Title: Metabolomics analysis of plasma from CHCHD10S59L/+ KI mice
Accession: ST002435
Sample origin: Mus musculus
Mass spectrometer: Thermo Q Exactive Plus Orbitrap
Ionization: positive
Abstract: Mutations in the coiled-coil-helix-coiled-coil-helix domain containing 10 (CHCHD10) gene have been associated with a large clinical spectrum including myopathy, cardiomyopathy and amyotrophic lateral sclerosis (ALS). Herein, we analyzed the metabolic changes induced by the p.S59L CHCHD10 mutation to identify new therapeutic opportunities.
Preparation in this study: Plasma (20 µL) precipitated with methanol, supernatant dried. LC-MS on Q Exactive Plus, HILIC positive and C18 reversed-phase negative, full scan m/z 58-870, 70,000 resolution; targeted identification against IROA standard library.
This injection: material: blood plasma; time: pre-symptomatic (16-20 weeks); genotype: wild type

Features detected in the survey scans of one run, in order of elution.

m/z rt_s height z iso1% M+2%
344.015 1049 5.9e5 - - -
276.124 1051 5.1e5 2 34 -
104.108 1052 1.6e6 1 6 -
356.656 1052 1.2e6 2 36 -
320.219 1053 5.0e5 1 16 -
361.225 1053 1.0e6 2 38 -
336.229 1053 8.7e5 1 18 -
167.013 1053 2.1e6 1 6 -
125.987 1053 1.8e6 1 3 -
84.960 1053 8.6e5 - - -
162.113 1053 6.4e5 - - -
291.013 1053 5.9e5 - - -
143.997 1053 5.3e5 - - -
69.046 1053 5.1e5 - - -
86.061 1054 6.1e5 - - -
329.651 1054 4.9e5 2 44 -
102.056 1057 7.1e5 - - -
86.061 1058 6.6e5 1 6 -
132.066 1058 6.5e5 - - -
112.076 1058 5.9e5 1 6 -
119.090 1058 5.8e5 - - -
262.177 1058 5.7e5 - - -
134.045 1058 5.2e5 - - -
74.097 1058 7.0e5 - - -
274.141 1058 5.3e5 1 20 -
263.088 1059 7.4e5 - - -
83.061 1060 8.2e5 - - -
132.066 1060 6.5e5 - - -
88.040 1060 5.0e5 - - -
316.084 1061 7.8e5 - - -
74.097 1061 6.9e5 - - -
83.061 1062 5.5e5 - - -
132.066 1063 5.6e5 - - -
343.648 1063 2.5e6 2 36 -
272.125 1063 7.6e5 1 13 -
83.061 1063 5.5e5 1 6 -
132.066 1064 6.0e5 - - -
258.146 1064 5.5e5 1 11 -
198.124 1065 5.9e5 1 16 -
530.790 1065 5.3e5 2 58 -
336.640 1066 5.8e5 - - -
306.167 1067 2.2e6 1 15 -
132.066 1067 6.5e5 - - -
350.157 1067 4.8e5 1 20 -
205.155 1067 6.9e5 1 10 8
217.083 1068 1.4e6 1 9 -
349.019 1068 2.3e6 1 11 41
258.111 1068 1.2e6 1 9 -
173.093 1068 6.1e5 1 8 -
149.101 1068 6.9e5 - - -
102.056 1068 6.7e5 - - -
364.173 1070 1.3e6 1 20 -
484.278 1070 4.8e5 1 29 -
102.056 1071 7.7e5 - - -
331.046 1071 5.0e5 - - -
146.166 1071 1.6e6 - - -
104.108 1071 3.0e6 1 5 -
125.987 1071 2.9e6 1 4 -
167.013 1071 2.5e6 1 5 -
84.960 1071 1.6e6 - - -
302.020 1071 1.6e6 1 10 -
170.118 1071 1.4e6 - - -
162.113 1071 9.2e5 - - -
143.997 1071 7.8e5 - - -
114.067 1071 7.6e5 - - -
344.015 1071 7.3e5 1 10 -
151.036 1071 7.2e5 - - -
342.016 1071 7.0e5 - - -
291.013 1071 7.0e5 - - -
223.989 1071 6.7e5 - - -
288.005 1071 5.5e5 - - -
159.077 1071 4.9e5 - - -
200.973 1071 4.8e5 - - -
160.134 1071 4.6e5 - - -
439.680 1072 8.9e5 2 47 -
88.040 1072 7.4e5 - - -
132.066 1072 7.3e5 - - -
302.135 1072 5.4e5 - - -
102.056 1073 7.9e5 - - -
214.648 1073 5.4e5 2 36 -
102.056 1073 7.6e5 - - -
86.061 1073 6.7e5 - - -
84.081 1073 5.9e5 - - -
100.076 1073 4.9e5 - - -
132.066 1074 7.7e5 - - -
61.041 1074 6.2e5 - - -
190.157 1074 5.1e5 - - -
357.251 1074 1.8e6 1 18 -
84.082 1074 7.6e5 - - -
114.092 1074 4.9e5 - - -
179.129 1074 1.9e6 2 17 -
262.177 1074 5.4e5 1 19 -
232.203 1075 4.7e5 1 13 -
345.178 1076 6.0e5 1 14 -
84.960 1076 5.7e5 - - -
355.199 1076 1.6e6 1 18 -
102.056 1076 8.0e5 - - -
74.097 1076 5.6e5 - - -
256.130 1077 6.0e5 - - -
132.066 1077 8.6e5 - - -
